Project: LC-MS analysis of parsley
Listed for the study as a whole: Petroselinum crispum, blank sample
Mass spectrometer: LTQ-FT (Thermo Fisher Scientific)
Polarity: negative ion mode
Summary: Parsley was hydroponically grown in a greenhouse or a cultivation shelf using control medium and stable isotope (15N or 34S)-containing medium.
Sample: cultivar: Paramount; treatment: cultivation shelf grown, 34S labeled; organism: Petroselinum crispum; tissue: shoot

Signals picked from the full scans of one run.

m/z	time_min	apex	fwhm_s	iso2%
595.2243	42.53	3.9e4	26	-
1095.4884	42.53	2.9e4	11	-
543.1720	42.56	6.0e4	15	-
809.2876	42.56	3.7e4	21	-
933.3618	42.56	2.2e4	9	-
847.3245	42.59	3.0e4	19	-
725.1932	42.62	4.9e4	27	-
479.2134	42.62	2.4e4	19	-
1069.3056	42.66	4.7e4	12	19
591.2657	42.66	4.5e4	48	-
377.1817	42.66	3.4e4	15	-
347.1712	42.69	3.3e4	13	-
385.1140	42.73	1.1e5	19	-
1051.3902	42.73	5.1e4	13	20
975.3007	42.73	3.7e4	13	-
591.1926	42.76	1.2e5	22	-
463.1823	42.76	4.5e4	13	-
625.1408	42.76	3.3e4	13	-
1074.3478	42.76	3.1e4	9	-
393.1766	42.76	2.6e4	11	-
945.2881	42.76	2.2e4	15	-
1278.4124	42.79	8.7e4	11	31
545.1881	42.79	6.1e4	20	-
697.3651	42.79	4.4e4	15	-
983.3630	42.79	3.4e4	16	28
441.1978	42.79	3.3e4	15	-
1177.3852	42.79	3.2e4	11	-
1082.4108	42.79	2.9e4	13	-
947.2665	42.79	2.2e4	18	-
1179.3647	42.82	1.2e5	13	23
761.2512	42.82	7.8e4	18	12
433.2080	42.82	4.2e4	13	-
341.1239	42.82	3.1e4	17	-
1059.3226	42.85	5.3e4	14	-
383.1347	42.85	4.3e4	18	-
459.1510	42.85	3.8e4	18	-
341.1242	42.85	3.5e4	20	-
609.1459	42.88	6.9e4	33	-
1093.4363	42.88	3.9e4	12	-
335.1711	42.88	3.8e4	18	-
584.1623	42.88	3.0e4	24	-
503.2501	42.88	2.9e4	18	-
825.3201	42.88	2.6e4	41	-
485.2241	42.92	5.3e4	17	-
913.3724	42.92	3.9e4	14	-
565.1794	42.92	2.6e4	14	-
475.2187	42.92	2.6e4	24	-
1085.3893	42.95	1.2e5	11	19
859.4189	42.95	9.1e4	33	13
357.0815	42.95	4.9e4	22	-
989.3319	42.95	3.5e4	15	-
443.1925	42.95	3.0e4	17	-
825.2102	42.95	3.0e4	17	-
951.3512	42.95	2.3e4	13	-
653.2088	42.95	2.3e4	19	-
499.2188	42.99	5.5e4	17	-
619.1877	42.99	3.3e4	15	-
769.3862	42.99	2.3e4	19	-
711.1779	43.03	4.1e4	17	-
1254.4293	43.03	3.3e4	20	-
1158.3698	43.06	3.6e4	13	27
581.1875	43.06	3.1e4	17	-
688.7255	43.06	2.5e4	10	-
521.2031	43.10	4.5e4	15	-
977.2587	43.10	3.5e4	15	-
639.1566	43.10	3.5e4	19	-
695.2291	43.10	3.4e4	15	-
1106.4097	43.10	2.7e4	13	-
857.4030	43.13	8.9e4	34	-
583.2244	43.13	4.3e4	21	-
641.3025	43.16	7.7e4	15	-
419.1923	43.16	4.7e4	17	-
593.2087	43.16	2.4e4	32	-
839.3355	43.20	1.1e5	15	14
651.2668	43.20	5.7e4	23	-
771.4018	43.20	3.7e4	12	-
433.2080	43.20	2.9e4	15	-
581.3180	43.20	2.3e4	32	-
379.1974	43.24	2.7e4	15	-
1041.2538	43.27	2.8e4	17	-
414.1769	43.27	2.4e4	13	-
567.2660	43.31	5.0e4	13	-
637.1410	43.31	4.5e4	15	-
473.2029	43.31	2.5e4	44	-
923.3041	43.34	4.1e4	17	-
695.3493	43.34	3.2e4	59	-
441.1978	43.34	2.7e4	15	-
461.2394	43.34	2.5e4	17	-
349.1868	43.34	2.3e4	39	-
395.1923	43.38	6.8e4	22	-
519.1721	43.38	6.8e4	15	-
415.1610	43.38	5.0e4	22	-
495.2084	43.38	2.7e4	15	-
547.1308	43.38	2.2e4	30	-
473.1665	43.42	5.5e4	15	-
769.2560	43.42	5.3e4	20	-
741.1884	43.42	5.2e4	13	-
829.2776	43.42	4.0e4	15	-
829.3138	43.42	2.7e4	22	-
695.1829	43.42	2.6e4	15	-
1044.3367	43.42	2.5e4	15	-
311.1136	43.45	1.2e5	22	-
749.2873	43.45	1.1e5	25	11
771.2714	43.45	6.0e4	18	-
725.2674	43.45	4.0e4	22	-
821.3453	43.45	3.0e4	15	-
569.2242	43.45	2.8e4	18	-
665.3024	43.45	2.7e4	22	-
619.1878	43.49	6.5e4	16	-
355.1035	43.49	5.3e4	25	-
787.2097	43.49	2.9e4	15	-
773.2879	43.49	2.3e4	20	-
357.1192	43.53	1.2e5	22	-
569.2453	43.53	6.7e4	18	-
1001.5312	43.53	3.3e4	13	-
545.2243	43.53	3.0e4	13	-
809.3096	43.53	2.5e4	18	-
851.3549	43.56	4.7e4	16	-
1074.3476	43.56	3.6e4	14	-
691.2453	43.56	3.4e4	20	-
717.2610	43.56	3.1e4	22	19
923.3199	43.56	3.1e4	11	-
705.2235	43.60	1.2e5	18	6
613.2137	43.60	1.2e5	16	5
451.1823	43.60	3.1e4	16	-
361.1503	43.60	2.7e4	24	-
699.1791	43.64	5.4e4	14	-
591.1717	43.64	2.3e4	35	-
549.1088	43.64	2.2e4	20	-
535.1823	43.68	3.3e4	20	-
565.1927	43.71	9.6e4	15	-
697.3651	43.71	4.9e4	20	-
393.1766	43.71	3.0e4	39	-
501.2344	43.75	3.7e4	33	-
433.1141	43.75	3.0e4	17	-
688.2242	43.79	9.5e4	13	8
299.0785	43.79	4.6e4	24	-
343.0684	43.79	3.4e4	22	-
1032.3012	43.79	3.4e4	13	-
673.2353	43.79	2.9e4	17	-
687.1437	43.79	2.7e4	15	-
1076.2917	43.79	2.6e4	13	-
764.2404	43.82	1.0e5	13	10
857.4027	43.82	8.7e4	15	-
633.2402	43.82	3.7e4	20	-
718.2349	43.82	3.3e4	15	-
1062.3125	43.82	2.2e4	13	-
375.1660	43.86	9.0e4	17	-
431.1560	43.86	4.9e4	17	-
583.3336	43.86	3.0e4	45	-
715.2827	43.86	2.6e4	13	-
693.2604	43.86	2.5e4	17	-
465.2707	43.86	2.2e4	13	-
761.2660	43.89	5.1e4	30	-
441.1976	43.89	3.7e4	13	-
467.1195	43.93	9.3e4	15	-
609.2190	43.93	4.2e4	32	-
609.1460	44.00	4.1e4	15	-
857.1999	44.00	2.8e4	17	-
547.1669	44.04	2.3e4	17	-
417.1766	44.07	9.7e4	11	-
695.1460	44.07	6.2e4	21	-
725.2673	44.07	3.8e4	20	-
755.1828	44.07	2.9e4	15	-
795.1631	44.07	2.6e4	17	-
1017.4407	44.07	2.5e4	22	-
859.4190	44.11	3.5e4	17	-
483.2085	44.11	3.4e4	22	-
547.2038	44.11	2.7e4	19	-
709.2725	44.14	6.6e4	50	9
945.4190	44.14	3.8e4	25	-
835.3609	44.18	8.0e4	19	8
871.3820	44.18	4.4e4	13	-
631.2246	44.18	4.2e4	18	-
1093.3639	44.18	3.4e4	17	-
447.0935	44.18	2.4e4	15	-
417.1767	44.22	9.4e4	20	-
373.1867	44.22	5.7e4	23	-
465.1980	44.22	4.8e4	16	-
383.1346	44.22	4.7e4	21	-
877.2983	44.22	3.9e4	19	-
549.2193	44.22	2.4e4	19	-
621.2036	44.22	2.3e4	14	-
905.3667	44.25	6.9e4	16	11
463.0884	44.25	3.5e4	20	-
1019.4569	44.25	3.3e4	25	-
587.1982	44.25	3.2e4	23	-
1163.3694	44.25	2.4e4	14	31
947.3041	44.25	2.2e4	14	-
613.2502	44.29	5.5e4	14	-
881.3662	44.29	4.5e4	14	-
697.2721	44.29	2.3e4	16	-
550.1783	44.29	2.3e4	16	-
651.2671	44.32	4.4e4	22	-
603.1570	44.32	3.6e4	22	-
615.1930	44.32	3.6e4	23	-
951.3717	44.32	3.2e4	10	-
805.3504	44.32	2.3e4	13	-
387.1660	44.35	1.2e5	15	-
881.4024	44.35	6.9e4	15	-
927.4080	44.35	3.5e4	13	24
477.1978	44.35	2.9e4	19	-
875.3560	44.35	2.4e4	19	-
463.2186	44.38	8.8e4	23	-
417.2131	44.38	5.0e4	15	-
597.2401	44.38	3.9e4	21	-
943.4028	44.38	3.9e4	31	-
855.3873	44.38	3.0e4	15	-
891.4235	44.41	4.0e4	11	-
729.3910	44.41	3.7e4	31	-
683.1825	44.41	2.6e4	15	-
559.1665	44.41	2.4e4	19	-
921.4345	44.44	7.3e4	13	15
415.1611	44.44	3.2e4	16	-
589.2501	44.47	1.1e5	15	-
851.2997	44.47	5.2e4	18	-
566.2457	44.47	3.9e4	13	-
919.4188	44.47	3.4e4	12	-
637.2713	44.47	3.2e4	13	-
687.2140	44.47	3.0e4	15	-
869.4024	44.47	2.8e4	14	-
935.4136	44.47	2.4e4	23	-
549.2456	44.47	2.3e4	12	-
457.1716	44.51	4.9e4	14	-
715.2452	44.51	3.7e4	19	-
816.2075	44.51	2.3e4	14	-
697.3649	44.54	6.2e4	50	-
621.2398	44.54	4.1e4	14	-
501.2344	44.54	3.1e4	25	-
613.2135	44.57	4.1e4	16	-
487.1821	44.61	1.0e5	18	-
629.1721	44.61	1.0e5	16	-
813.3764	44.61	5.6e4	14	-
769.3862	44.61	4.6e4	16	-
635.1252	44.61	4.0e4	14	-
681.2773	44.61	2.6e4	14	-
762.2252	44.64	5.5e4	14	-
811.3601	44.64	5.2e4	10	-
883.3811	44.64	4.9e4	12	-
593.2816	44.64	4.1e4	32	-
905.3305	44.64	3.5e4	12	-
458.1880	44.64	2.8e4	12	-
509.1303	44.64	2.4e4	16	-
675.2502	44.64	2.3e4	20	-
529.2139	44.64	2.2e4	12	-
485.1665	44.67	3.8e4	14	-
693.2776	44.67	3.7e4	24	-
621.2762	44.67	3.1e4	22	-
483.2084	44.67	3.0e4	16	-
727.3751	44.67	2.9e4	10	-
827.2978	44.67	2.8e4	10	-
783.3651	44.67	2.3e4	18	-
461.2393	44.71	3.2e4	31	-
611.1619	44.71	2.4e4	14	-
431.0985	44.74	1.1e5	14	-
547.2035	44.74	8.6e4	14	-
565.1564	44.74	5.5e4	12	-
1017.4408	44.74	5.4e4	14	-
609.1462	44.74	3.0e4	16	-
425.1454	44.74	2.2e4	23	-
547.1674	44.77	1.2e5	14	-
561.1826	44.77	5.3e4	16	-
699.3814	44.77	3.9e4	12	-
863.2611	44.77	3.7e4	12	-
515.1775	44.77	3.1e4	16	-
933.3249	44.77	3.0e4	14	-
565.1776	44.77	2.9e4	14	-
453.1404	44.77	2.8e4	10	-
501.1618	44.77	2.5e4	12	-
677.2664	44.77	2.2e4	20	-
431.1562	44.81	7.2e4	19	-
959.3047	44.81	6.5e4	12	-
977.2591	44.81	4.6e4	8	-
781.2777	44.81	4.1e4	12	-
915.3509	44.81	4.1e4	13	-
513.2557	44.81	4.0e4	14	-
549.2194	44.81	3.5e4	14	-
899.2843	44.81	3.2e4	16	-
511.2401	44.81	2.9e4	14	-
1121.3761	44.81	2.7e4	10	-
614.1429	44.81	2.7e4	16	-
567.1722	44.81	2.5e4	12	-
819.2356	44.81	2.3e4	10	-
1021.2489	44.81	2.2e4	9	-
879.3511	44.84	6.0e4	13	-
1105.3808	44.84	5.0e4	19	-
1019.4573	44.84	4.7e4	21	-
525.1832	44.84	4.0e4	17	-
411.0858	44.84	3.3e4	13	-
837.2460	44.84	3.1e4	15	-
649.1412	44.84	3.1e4	16	-
1193.3345	44.84	2.9e4	11	-
349.1129	44.84	2.9e4	17	-
1087.2807	44.84	2.5e4	10	-
761.2148	44.88	1.2e5	13	-
815.2051	44.88	9.9e4	28	-
937.2837	44.88	9.7e4	13	-
862.2048	44.88	5.9e4	17	-
865.2989	44.88	5.9e4	13	-
599.2563	44.88	5.7e4	15	-
877.1124	44.88	3.7e4	17	-
827.2626	44.88	3.5e4	17	-
411.1136	44.88	3.4e4	15	-
947.4131	44.88	3.2e4	25	-
861.1513	44.88	2.7e4	19	-
876.1054	44.88	2.5e4	15	-
502.4887	44.88	2.2e4	25	-
1011.3583	44.91	9.1e4	13	-
1235.3007	44.91	6.9e4	24	-
923.3415	44.91	4.8e4	13	-
877.2994	44.91	4.8e4	13	-
1223.3004	44.91	4.7e4	29	-
1263.4062	44.91	4.6e4	13	-
1255.3643	44.91	4.3e4	15	-
1125.2977	44.91	3.8e4	15	-
841.2782	44.91	3.8e4	15	-
164.6428	44.91	3.6e4	17	-
883.2824	44.91	2.6e4	22	-
1163.2791	44.95	7.3e4	15	-
545.1157	44.95	5.5e4	33	-
823.2213	44.95	4.8e4	22	-
823.1554	44.95	4.6e4	20	-
819.2569	44.95	4.1e4	13	-
823.1470	44.95	3.5e4	15	-
1013.2793	44.95	2.9e4	13	-
1313.4037	44.95	2.8e4	22	-
1129.4202	44.95	2.3e4	68	-
915.2809	44.95	2.3e4	17	-
502.5068	44.95	2.3e4	29	-
1107.8724	44.95	2.2e4	19	-
721.1090	44.99	6.3e4	21	-
614.1507	44.99	4.9e4	27	-
881.1897	44.99	4.8e4	18	-
933.4349	44.99	4.7e4	13	-
1003.3689	44.99	4.3e4	16	-
615.1938	44.99	3.6e4	19	-
1069.4025	44.99	3.5e4	9	-
966.1311	44.99	3.4e4	66	-
995.3262	44.99	3.3e4	13	-
985.3214	44.99	3.2e4	13	-
934.1484	44.99	3.0e4	18	-
885.3046	44.99	2.3e4	31	-
903.2196	44.99	2.2e4	16	-
325.0930	45.02	6.0e4	18	-
881.2795	45.02	3.8e4	18	-
1061.4122	45.02	3.7e4	20	-
1352.3894	45.02	3.5e4	16	-
845.0852	45.02	3.1e4	66	-
897.1949	45.02	3.0e4	14	-
470.1310	45.02	2.7e4	16	-
881.1632	45.02	2.3e4	16	-
881.2993	45.02	2.2e4	22	-
1045.3436	45.06	1.0e5	16	26
1285.3535	45.06	9.8e4	16	27
633.2410	45.06	9.5e4	18	-
881.2694	45.06	5.1e4	20	-
1071.2873	45.06	4.9e4	18	-
614.1688	45.06	4.9e4	27	-
690.9362	45.06	4.4e4	27	-
411.0869	45.06	4.0e4	14	-
779.1518	45.06	3.8e4	14	-
1129.3300	45.06	3.4e4	14	-
469.1445	45.06	3.1e4	20	-
939.3171	45.06	2.9e4	18	-
789.6409	45.06	2.9e4	31	-
921.2477	45.06	2.6e4	24	-
920.2479	45.06	2.6e4	18	-
1103.3860	45.09	9.3e4	14	-
176.2516	45.09	4.7e4	16	-
961.3204	45.09	4.4e4	14	-
690.9110	45.09	4.2e4	10	-
552.7357	45.09	4.2e4	25	-
671.9695	45.09	3.5e4	66	-
1119.2984	45.09	3.1e4	19	-
589.2510	45.09	2.7e4	19	-
939.2165	45.09	2.4e4	10	-
1095.3226	45.09	2.3e4	16	-
1293.3432	45.12	9.9e4	18	-
935.1548	45.12	4.2e4	20	-
993.1973	45.12	3.5e4	14	-
919.1928	45.12	2.8e4	23	-
1019.3632	45.12	2.7e4	14	-
561.6376	45.12	2.7e4	70	-
187.8608	45.12	2.4e4	10	-
559.8896	45.12	2.2e4	66	-
887.3198	45.15	1.1e5	18	-
1351.3869	45.15	5.6e4	18	-
933.3608	45.15	5.2e4	14	-
419.1926	45.15	3.5e4	29	-
1281.3439	45.15	3.3e4	22	-
614.1763	45.15	3.2e4	10	-
1107.2505	45.18	1.1e5	14	21
1165.2933	45.18	9.9e4	12	29
757.2105	45.18	4.3e4	14	-
819.2365	45.18	2.6e4	9	-
453.1404	45.18	2.4e4	10	-
603.1577	45.18	2.2e4	18	-
1075.3698	45.21	9.1e4	10	-
1133.4141	45.21	7.9e4	10	-
621.1466	45.21	7.2e4	14	-
